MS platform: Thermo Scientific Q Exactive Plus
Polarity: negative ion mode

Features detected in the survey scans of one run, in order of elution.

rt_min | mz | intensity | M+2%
11.76 | 495.3328 | 7.0e5 | -
11.76 | 679.2243 | 1.8e5 | -
11.76 | 341.1972 | 1.6e5 | -
11.76 | 797.3472 | 1.2e5 | -
11.76 | 221.0821 | 1.2e5 | -
11.76 | 769.2778 | 9.6e4 | -
11.78 | 833.5428 | 9.2e5 | 18
11.78 | 441.2411 | 8.2e5 | 26
11.78 | 90.1732 | 6.7e5 | -
11.78 | 515.2688 | 6.1e5 | -
11.78 | 843.3777 | 6.1e5 | 14
11.78 | 505.1898 | 5.7e5 | -
11.78 | 490.2429 | 4.7e5 | -
11.78 | 289.0707 | 4.7e5 | -
11.78 | 411.2390 | 3.3e5 | -
11.78 | 413.2008 | 3.2e5 | -
11.78 | 90.1716 | 2.6e5 | -
11.78 | 603.2827 | 2.0e5 | -
11.78 | 342.1745 | 1.9e5 | -
11.78 | 545.3154 | 1.8e5 | -
11.78 | 627.3750 | 1.7e5 | -
11.78 | 90.2834 | 1.4e5 | -
11.78 | 101.3175 | 1.4e5 | -
11.78 | 911.5142 | 1.3e5 | -
11.78 | 112.8189 | 1.3e5 | -
11.78 | 781.4091 | 1.2e5 | -
11.78 | 343.2129 | 1.1e5 | -
11.78 | 573.3106 | 1.1e5 | -
11.78 | 84.0077 | 9.9e4 | -
11.78 | 539.2684 | 9.4e4 | -
11.78 | 463.2236 | 8.2e4 | -
11.79 | 887.4065 | 5.5e5 | -
11.79 | 529.2845 | 2.7e5 | -
11.79 | 723.2503 | 2.1e5 | -
11.79 | 397.2595 | 1.5e5 | -
11.79 | 469.3175 | 1.5e5 | -
11.79 | 413.1638 | 1.4e5 | -
11.79 | 655.4059 | 1.3e5 | -
11.79 | 311.2231 | 1.3e5 | -
11.79 | 467.2116 | 1.3e5 | -
11.79 | 495.2973 | 8.5e4 | -
11.80 | 931.4350 | 4.5e5 | -
11.80 | 441.2859 | 2.5e5 | -
11.80 | 478.3175 | 2.4e5 | -
11.80 | 463.2707 | 1.5e5 | -
11.80 | 455.2655 | 1.5e5 | -
11.80 | 943.6333 | 1.4e5 | -
11.80 | 411.1481 | 1.4e5 | -
11.80 | 767.2991 | 1.3e5 | -
11.80 | 527.2690 | 1.2e5 | -
11.80 | 563.2677 | 1.1e5 | -
11.82 | 524.3420 | 9.2e5 | -
11.82 | 329.2335 | 4.9e5 | -
11.82 | 551.1953 | 4.4e5 | 22
11.82 | 1019.4736 | 3.8e5 | -
11.82 | 975.4455 | 3.7e5 | -
11.82 | 401.1275 | 2.5e5 | -
11.82 | 540.2749 | 2.3e5 | -
11.82 | 359.1899 | 2.2e5 | -
11.82 | 97.4399 | 1.4e5 | -
11.82 | 811.3264 | 1.3e5 | -
11.82 | 541.2407 | 9.5e4 | -
11.82 | 677.3576 | 8.8e4 | -
11.82 | 393.1957 | 8.2e4 | -
11.83 | 403.2491 | 8.9e5 | -
11.83 | 1063.5018 | 2.6e5 | 25
11.83 | 511.2739 | 2.4e5 | -
11.83 | 399.1488 | 1.6e5 | -
11.83 | 809.5440 | 9.0e4 | -
11.83 | 348.1779 | 8.6e4 | -
11.83 | 855.3791 | 8.3e4 | -
11.84 | 453.2876 | 7.6e5 | -
11.84 | 469.2267 | 4.8e5 | -
11.84 | 1107.5084 | 2.0e5 | -
11.84 | 594.3646 | 8.5e4 | -
11.85 | 327.2179 | 4.8e5 | -
11.85 | 315.0641 | 4.6e5 | -
11.85 | 512.2683 | 3.8e5 | -
11.85 | 483.3329 | 3.6e5 | -
11.85 | 1151.5359 | 1.8e5 | 24
11.85 | 473.2220 | 1.7e5 | -
11.85 | 1195.5625 | 1.3e5 | -
11.85 | 380.1904 | 1.1e5 | -
11.85 | 400.0807 | 9.8e4 | -
11.87 | 395.1899 | 7.0e5 | -
11.87 | 187.1341 | 1.8e5 | -
11.87 | 393.2649 | 1.2e5 | -
11.88 | 481.2383 | 2.4e5 | -
11.88 | 287.6119 | 1.4e5 | -
11.88 | 446.2914 | 1.3e5 | -
11.88 | 535.2737 | 1.3e5 | -
11.89 | 496.3500 | 1.3e5 | -
11.89 | 155.8742 | 1.2e5 | -
11.90 | 452.3230 | 6.1e5 | -
11.90 | 599.2514 | 3.3e5 | -
11.90 | 301.1194 | 2.3e5 | -
11.90 | 559.3308 | 1.2e5 | -
11.90 | 549.2893 | 1.2e5 | -
11.90 | 473.1092 | 9.4e4 | -
11.90 | 522.3268 | 8.6e4 | -
